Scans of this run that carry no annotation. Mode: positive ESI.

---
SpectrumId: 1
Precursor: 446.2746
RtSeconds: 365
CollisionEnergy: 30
mz: [53.583,53.977,55.266,56.712,59.750,88.112,99.907,114.671,166.391]
abundance: [38.6,37.7,34.0,35.6,42.9,100.0,34.5,35.3,44.4]

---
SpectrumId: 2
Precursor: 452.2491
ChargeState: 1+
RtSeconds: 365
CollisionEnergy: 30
mz: [59.061,60.027,89.059,133.086,414.156]
abundance: [71.0,67.3,100.0,89.0,73.1]

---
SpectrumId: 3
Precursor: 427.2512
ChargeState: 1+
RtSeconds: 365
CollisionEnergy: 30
mz: [80.645,172.178,193.803,427.249]
abundance: [24.7,20.3,28.8,100.0]

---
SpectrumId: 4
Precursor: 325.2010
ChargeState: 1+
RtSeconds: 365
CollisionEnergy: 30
mz: [121.102,156.913,167.201,180.921,244.829]
abundance: [93.7,86.9,84.6,91.0,100.0]

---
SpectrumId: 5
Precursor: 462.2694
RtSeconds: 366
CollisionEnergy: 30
mz: [88.112,93.103,111.853,238.848]
abundance: [100.0,47.6,40.9,42.5]

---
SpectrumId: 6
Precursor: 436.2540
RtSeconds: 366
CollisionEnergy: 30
mz: [55.840,64.728,67.801,116.684,149.023]
abundance: [17.4,23.7,18.3,20.6,100.0]

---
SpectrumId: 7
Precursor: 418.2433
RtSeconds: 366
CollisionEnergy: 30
mz: [52.064,74.096,88.112,102.129,247.945]
abundance: [33.0,47.0,100.0,38.2,35.4]

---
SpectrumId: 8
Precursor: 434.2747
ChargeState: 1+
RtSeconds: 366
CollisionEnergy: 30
mz: [88.112,225.874,296.789,306.111,383.014,417.859]
abundance: [100.0,45.5,46.3,46.3,51.4,42.7]

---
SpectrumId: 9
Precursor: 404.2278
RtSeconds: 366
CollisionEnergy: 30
mz: [88.112,122.101,143.553,237.775]
abundance: [100.0,35.3,35.4,39.2]

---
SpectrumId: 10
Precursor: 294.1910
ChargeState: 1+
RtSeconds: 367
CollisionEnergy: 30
mz: [58.179,146.613,220.236,220.267,265.443,281.247]
abundance: [82.1,86.9,81.6,85.0,82.4,100.0]

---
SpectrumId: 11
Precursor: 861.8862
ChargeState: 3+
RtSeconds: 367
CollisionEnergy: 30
mz: [184.073,184.169,202.107,216.123,284.185,285.183,385.266,426.273,476.318,485.286,568.360,679.501,723.141,768.467,790.519,861.885,1143.235,1143.718]
abundance: [71.0,34.3,29.7,42.6,14.1,17.6,10.6,10.7,16.7,11.6,11.4,9.6,10.0,10.6,12.6,100.0,15.4,10.2]

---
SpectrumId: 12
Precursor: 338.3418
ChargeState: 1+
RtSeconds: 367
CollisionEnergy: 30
mz: [135.976,140.711,193.493,256.263,338.339]
abundance: [28.6,19.2,21.2,54.3,100.0]

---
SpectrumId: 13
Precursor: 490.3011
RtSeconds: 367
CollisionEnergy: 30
mz: [62.652,88.112,93.541,113.059,194.536,221.488,246.644,317.446,365.054]
abundance: [30.3,100.0,31.3,37.3,33.2,37.5,33.0,40.2,29.9]

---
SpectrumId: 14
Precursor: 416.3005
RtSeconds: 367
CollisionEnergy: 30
mz: [88.112,119.086,197.951,344.936]
abundance: [100.0,37.1,28.5,29.8]

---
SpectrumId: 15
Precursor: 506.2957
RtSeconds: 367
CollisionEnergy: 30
mz: [85.932,88.112,97.065,302.688,340.698,437.352,480.058]
abundance: [39.5,100.0,64.5,40.1,42.9,42.3,44.9]

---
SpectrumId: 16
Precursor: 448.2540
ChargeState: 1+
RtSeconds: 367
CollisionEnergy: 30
mz: [84.068,88.112,189.020,235.217]
abundance: [25.6,100.0,26.8,24.6]

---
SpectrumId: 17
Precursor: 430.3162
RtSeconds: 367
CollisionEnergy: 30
mz: [56.585,75.935,88.112,111.905,147.245,150.738,224.443]
abundance: [35.1,36.0,100.0,31.7,30.5,32.3,33.8]

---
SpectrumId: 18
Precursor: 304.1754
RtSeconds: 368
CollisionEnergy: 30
mz: [52.196,88.745,132.763,147.792,244.986]
abundance: [94.1,95.6,86.4,100.0,92.3]

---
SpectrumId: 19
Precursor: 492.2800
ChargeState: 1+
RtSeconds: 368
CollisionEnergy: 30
mz: [59.060,88.112,102.128,211.893,357.051,414.810,422.199,440.456,488.148]
abundance: [48.4,54.2,100.0,35.8,44.2,39.2,42.7,44.2,46.9]

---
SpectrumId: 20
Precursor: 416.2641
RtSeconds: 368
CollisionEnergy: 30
mz: [66.988,88.112,217.159]
abundance: [58.0,100.0,60.1]

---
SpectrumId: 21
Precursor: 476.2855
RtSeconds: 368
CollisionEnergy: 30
mz: [57.021,59.061,88.112,121.101,168.074,237.823,347.178]
abundance: [35.0,29.3,52.4,27.8,39.8,30.8,100.0]

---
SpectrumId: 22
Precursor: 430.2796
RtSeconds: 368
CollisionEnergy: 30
mz: [59.840,88.112,153.677,294.736,396.731]
abundance: [31.0,100.0,24.6,25.3,28.7]

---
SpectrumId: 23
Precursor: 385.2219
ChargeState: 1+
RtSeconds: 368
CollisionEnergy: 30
mz: [109.065,213.113,335.417]
abundance: [100.0,47.9,49.7]

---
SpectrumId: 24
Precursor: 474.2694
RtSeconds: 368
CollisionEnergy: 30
mz: [69.982,88.112,95.085,180.271,198.645]
abundance: [48.8,100.0,47.3,47.9,42.1]

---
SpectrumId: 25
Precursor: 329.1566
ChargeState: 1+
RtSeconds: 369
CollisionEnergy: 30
mz: [88.112,89.534,90.301,97.065,240.138]
abundance: [100.0,65.1,65.8,79.8,74.0]

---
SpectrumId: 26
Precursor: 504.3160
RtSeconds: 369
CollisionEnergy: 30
mz: [58.850,88.112,89.176,124.819,146.175,164.364]
abundance: [38.5,100.0,38.6,40.7,59.5,42.7]

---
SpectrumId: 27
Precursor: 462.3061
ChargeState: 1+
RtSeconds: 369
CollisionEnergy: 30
mz: [88.112,99.044,102.128,169.086,266.053]
abundance: [100.0,39.1,71.0,45.8,40.7]

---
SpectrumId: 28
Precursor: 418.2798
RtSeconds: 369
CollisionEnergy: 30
mz: [74.096,75.247,77.221,78.369,87.693,88.112,90.793,102.128]
abundance: [69.1,54.8,50.9,57.8,59.8,100.0,63.6,55.8]

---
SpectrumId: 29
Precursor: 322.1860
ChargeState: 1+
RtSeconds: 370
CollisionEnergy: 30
mz: [62.588,64.686,67.931,78.724,80.605,90.609,96.009,306.513]
abundance: [97.9,82.7,76.8,88.9,100.0,81.8,83.9,96.5]

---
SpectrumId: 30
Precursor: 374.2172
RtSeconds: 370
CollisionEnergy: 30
mz: [76.906,88.112,89.973,97.065,102.127,123.080,169.086]
abundance: [34.4,100.0,28.8,36.3,34.8,33.3,43.0]

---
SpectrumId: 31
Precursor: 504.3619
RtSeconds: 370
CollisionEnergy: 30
mz: [59.905,88.112,140.183,296.068]
abundance: [53.1,100.0,47.5,48.1]

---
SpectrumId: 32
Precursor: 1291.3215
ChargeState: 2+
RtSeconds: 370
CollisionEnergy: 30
mz: [184.170,202.108,216.123,285.180,298.202,367.261,385.272,485.286,499.302,581.383,782.481,1051.645,1141.227,1141.741,1291.330,1292.832,2285.456,2399.472]
abundance: [49.3,22.6,52.4,25.3,16.5,11.9,14.2,12.0,15.4,9.0,9.9,8.6,8.8,10.7,100.0,17.3,10.5,10.1]

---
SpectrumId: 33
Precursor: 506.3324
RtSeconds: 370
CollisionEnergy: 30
mz: [56.456,82.481,88.112,154.450,224.174]
abundance: [26.5,26.0,100.0,25.3,30.2]

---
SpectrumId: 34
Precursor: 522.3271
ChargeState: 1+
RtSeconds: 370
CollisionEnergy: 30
mz: [72.358,88.112,99.044,101.060,132.669]
abundance: [66.7,100.0,76.2,74.1,57.4]

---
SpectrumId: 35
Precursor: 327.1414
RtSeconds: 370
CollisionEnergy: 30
mz: [51.055,52.949,56.948,162.813,284.296]
abundance: [61.9,59.8,58.5,65.8,100.0]

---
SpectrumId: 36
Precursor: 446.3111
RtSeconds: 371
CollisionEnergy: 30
mz: [57.889,88.112,102.128,106.939,284.925,315.764,320.735]
abundance: [31.9,100.0,33.3,23.6,23.4,25.1,24.7]

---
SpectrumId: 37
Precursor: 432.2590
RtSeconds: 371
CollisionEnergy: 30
mz: [88.112,122.017,159.945,246.907]
abundance: [100.0,18.7,17.1,17.8]

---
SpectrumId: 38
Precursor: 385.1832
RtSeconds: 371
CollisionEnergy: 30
mz: [65.981,88.112,93.016,97.065,123.042,181.123,197.080]
abundance: [54.2,76.0,50.6,100.0,65.9,47.3,56.9]

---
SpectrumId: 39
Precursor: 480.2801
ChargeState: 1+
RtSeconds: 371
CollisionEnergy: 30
mz: [59.060,88.112,97.065,99.044,339.289,427.168,480.274]
abundance: [56.6,100.0,57.1,47.3,74.8,56.0,57.0]

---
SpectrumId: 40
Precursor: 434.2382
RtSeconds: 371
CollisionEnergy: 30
mz: [56.955,56.976,59.060,66.906,74.096,77.946,88.112,99.043,153.090,184.834,189.935]
abundance: [38.7,46.0,50.6,38.3,71.7,42.9,100.0,47.7,39.3,38.7,41.4]

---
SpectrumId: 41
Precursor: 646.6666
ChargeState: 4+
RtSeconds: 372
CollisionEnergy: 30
mz: [184.170,202.108,216.123,284.186,284.685,285.185,325.721,334.729,391.743,476.322,476.819,485.288,533.333,544.676,545.013,592.640,646.667,859.548]
abundance: [21.2,37.0,52.9,16.2,15.4,18.7,19.7,18.3,23.4,16.5,23.0,24.7,15.5,24.4,17.3,22.5,100.0,17.1]

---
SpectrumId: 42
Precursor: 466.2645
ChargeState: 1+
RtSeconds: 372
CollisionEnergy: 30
mz: [55.579,70.847,109.925,159.478,188.886,290.756]
abundance: [100.0,82.6,85.0,86.3,95.9,89.4]

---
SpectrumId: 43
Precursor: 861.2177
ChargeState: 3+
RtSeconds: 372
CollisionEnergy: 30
mz: [184.074,184.169,202.107,216.123,284.185,285.182,325.723,367.261,426.274,476.316,485.285,567.364,568.361,617.907,674.918,768.458,790.178,861.223]
abundance: [23.1,38.9,49.0,72.2,20.8,36.6,14.2,15.9,17.5,17.4,27.7,15.1,16.2,17.9,15.6,19.3,17.2,100.0]

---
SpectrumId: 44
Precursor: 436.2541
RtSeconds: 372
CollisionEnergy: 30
mz: [123.078,149.023,167.034]
abundance: [11.8,100.0,16.4]

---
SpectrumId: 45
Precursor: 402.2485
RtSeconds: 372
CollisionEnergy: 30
mz: [72.027,74.081,78.965,88.112,92.908,102.128,121.088]
abundance: [33.5,35.0,31.8,100.0,32.5,54.3,35.3]

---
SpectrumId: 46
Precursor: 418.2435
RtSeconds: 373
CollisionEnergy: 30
mz: [59.060,74.096,88.112,123.081,190.217,287.795,326.215]
abundance: [58.2,47.0,100.0,46.8,46.0,53.9,42.6]

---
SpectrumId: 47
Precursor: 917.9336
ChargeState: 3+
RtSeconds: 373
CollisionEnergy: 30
mz: [202.108,284.187,285.182,385.273,467.315,517.358,517.856,617.909,659.451,789.855,817.544,817.876,884.569,884.912,885.238,917.938,1284.830,1434.906]
abundance: [13.4,5.7,10.9,5.4,5.6,8.9,6.0,13.0,5.9,6.2,13.5,9.0,7.7,6.1,6.2,100.0,5.5,7.2]

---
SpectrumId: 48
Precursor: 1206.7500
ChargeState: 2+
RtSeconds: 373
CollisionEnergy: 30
mz: [166.159,202.107,216.123,285.181,298.201,367.260,485.286,499.302,581.377,674.923,782.478,1100.185,1206.753,1208.250,1548.934,1549.954,2115.325,2116.301]
abundance: [22.5,21.6,100.0,19.3,23.2,13.3,13.2,23.4,9.9,10.2,15.1,12.5,69.6,14.8,9.9,11.3,10.5,16.1]

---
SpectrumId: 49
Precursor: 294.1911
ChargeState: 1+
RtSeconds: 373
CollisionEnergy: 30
mz: [67.881,78.094,120.079,138.964,149.972]
abundance: [88.0,93.1,100.0,90.2,90.4]

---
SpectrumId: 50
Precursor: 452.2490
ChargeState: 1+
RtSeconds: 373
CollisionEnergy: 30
mz: [89.059,90.710,97.065,189.203]
abundance: [100.0,73.6,84.8,80.8]

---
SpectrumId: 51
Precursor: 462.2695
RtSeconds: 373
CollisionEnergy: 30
mz: [71.206,88.112,102.128,115.075,127.562,133.715,240.715]
abundance: [26.8,100.0,30.3,30.2,30.2,23.6,27.2]

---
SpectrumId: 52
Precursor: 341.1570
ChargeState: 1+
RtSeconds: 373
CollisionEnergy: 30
mz: [86.092,88.111,97.065,209.081,266.027,274.151,341.157]
abundance: [36.9,42.2,37.3,74.2,30.7,29.3,100.0]

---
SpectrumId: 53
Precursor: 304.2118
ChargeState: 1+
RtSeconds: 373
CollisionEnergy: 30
mz: [66.959,72.983,197.042,236.261]
abundance: [89.5,99.9,100.0,98.5]

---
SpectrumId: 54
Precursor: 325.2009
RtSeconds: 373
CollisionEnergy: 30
mz: [115.902,123.080,193.084,264.142]
abundance: [90.1,100.0,84.9,99.9]

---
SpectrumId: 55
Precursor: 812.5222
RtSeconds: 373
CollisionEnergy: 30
mz: [184.073,185.077]
abundance: [100.0,4.8]

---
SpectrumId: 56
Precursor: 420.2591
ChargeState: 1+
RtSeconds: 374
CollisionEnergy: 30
mz: [58.476,59.060,60.709,96.375,97.065]
abundance: [48.9,100.0,57.8,56.5,58.0]

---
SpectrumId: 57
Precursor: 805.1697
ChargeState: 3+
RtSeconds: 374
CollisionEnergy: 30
mz: [184.073,202.107,216.123,284.185,285.182,298.201,391.746,485.285,533.335,675.423,733.456,733.802,805.170,982.586,1058.147,1058.658,1059.147,1265.769]
abundance: [100.0,26.7,97.4,11.7,16.8,13.3,13.8,17.9,18.0,11.7,11.4,14.1,86.3,14.3,11.8,21.0,12.9,13.8]

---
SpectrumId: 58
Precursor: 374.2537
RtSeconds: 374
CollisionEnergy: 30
mz: [59.060,88.112,97.065,169.086,276.112]
abundance: [53.9,100.0,36.4,44.7,35.8]

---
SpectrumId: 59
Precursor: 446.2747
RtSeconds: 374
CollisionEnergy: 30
mz: [59.060,88.112,131.166,151.111]
abundance: [25.5,100.0,17.3,18.4]

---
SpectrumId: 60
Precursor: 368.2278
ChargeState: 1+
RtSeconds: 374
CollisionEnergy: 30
mz: [55.939,98.544]
abundance: [96.6,100.0]

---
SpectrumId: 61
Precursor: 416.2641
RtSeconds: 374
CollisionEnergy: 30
mz: [51.940,59.060,88.112,119.085,137.036]
abundance: [35.5,33.8,100.0,46.1,36.5]

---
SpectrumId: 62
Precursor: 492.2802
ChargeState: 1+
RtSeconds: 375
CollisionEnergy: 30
mz: [59.060,88.112,97.065,102.128,419.929]
abundance: [100.0,53.3,43.8,95.8,44.9]

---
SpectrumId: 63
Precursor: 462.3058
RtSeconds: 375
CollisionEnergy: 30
mz: [53.073,59.061,88.112,95.086,99.044,102.128,113.060,343.687]
abundance: [28.6,51.8,100.0,29.2,39.0,47.9,27.5,30.2]

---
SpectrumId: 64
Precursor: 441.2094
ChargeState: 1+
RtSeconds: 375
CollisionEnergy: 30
mz: [59.060,102.091,123.042,262.258,335.729,357.682,415.318]
abundance: [73.8,100.0,51.1,51.6,50.0,47.4,49.0]

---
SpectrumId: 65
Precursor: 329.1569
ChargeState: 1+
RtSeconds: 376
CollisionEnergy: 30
mz: [104.008,171.925,255.119,329.158]
abundance: [58.7,55.8,61.7,100.0]

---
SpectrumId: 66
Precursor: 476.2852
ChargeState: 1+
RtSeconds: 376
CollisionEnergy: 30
mz: [59.060,88.112,94.047,125.029,127.063,207.767]
abundance: [68.1,100.0,35.9,34.4,41.3,43.1]

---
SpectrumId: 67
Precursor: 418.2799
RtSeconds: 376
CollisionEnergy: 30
mz: [59.060,87.088,88.112,139.849]
abundance: [61.9,29.0,100.0,29.9]

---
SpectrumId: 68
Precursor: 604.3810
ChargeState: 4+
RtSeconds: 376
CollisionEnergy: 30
mz: [202.108,216.123,284.186,284.684,285.184,298.203,391.745,392.246,479.806,485.286,544.676,545.018,550.346,550.601,604.382,699.402,705.762,706.106]
abundance: [40.9,62.4,32.3,58.0,35.6,19.8,50.0,21.5,22.7,32.1,29.1,22.0,34.5,44.7,100.0,30.8,23.0,21.6]

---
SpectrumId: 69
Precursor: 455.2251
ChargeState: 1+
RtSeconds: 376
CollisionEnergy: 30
mz: [59.060,88.112,209.080,267.119]
abundance: [100.0,22.6,30.9,24.2]

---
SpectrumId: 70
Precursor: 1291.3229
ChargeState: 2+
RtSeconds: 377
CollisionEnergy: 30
mz: [184.169,202.108,216.123,285.180,298.202,367.259,385.269,499.299,568.359,650.436,768.466,1184.750,1185.284,1291.331,1292.828,1434.908,2002.286,2285.404]
abundance: [31.7,15.9,22.0,29.4,24.5,13.0,12.7,10.3,10.9,10.8,8.5,11.7,8.3,100.0,27.4,9.3,9.6,8.0]

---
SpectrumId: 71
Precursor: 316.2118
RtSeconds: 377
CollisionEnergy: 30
mz: [102.091,111.044,147.091,153.089,193.122,298.056,316.215]
abundance: [91.9,100.0,69.4,70.6,76.8,68.5,75.7]

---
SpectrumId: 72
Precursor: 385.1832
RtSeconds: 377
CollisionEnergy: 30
mz: [62.011,88.112,97.064,123.041,137.057,158.856,190.095,207.812,210.805,283.804]
abundance: [35.1,44.5,44.7,100.0,40.7,42.3,37.0,40.4,39.7,39.6]

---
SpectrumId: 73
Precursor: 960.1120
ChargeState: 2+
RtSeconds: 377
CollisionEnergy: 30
mz: [166.159,202.107,284.186,285.182,367.260,385.271,649.939,759.501,942.124,942.624,943.125,943.635,1133.720,1151.743,1700.085,1718.082,1719.092,1720.089]
abundance: [33.7,9.0,5.5,4.4,10.3,10.3,4.8,5.2,96.5,100.0,49.0,9.6,5.6,4.9,5.0,15.4,12.5,7.4]

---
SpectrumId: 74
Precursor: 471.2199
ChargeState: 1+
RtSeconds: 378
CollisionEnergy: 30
mz: [59.060,78.940,94.092,127.855,159.124,219.837,256.290]
abundance: [100.0,29.9,26.3,26.3,27.0,29.3,25.3]

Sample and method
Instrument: Thermo Orbitrap ID-X Tribrid
Run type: pooled QC
Method: positive mode lipidomics, C18
Run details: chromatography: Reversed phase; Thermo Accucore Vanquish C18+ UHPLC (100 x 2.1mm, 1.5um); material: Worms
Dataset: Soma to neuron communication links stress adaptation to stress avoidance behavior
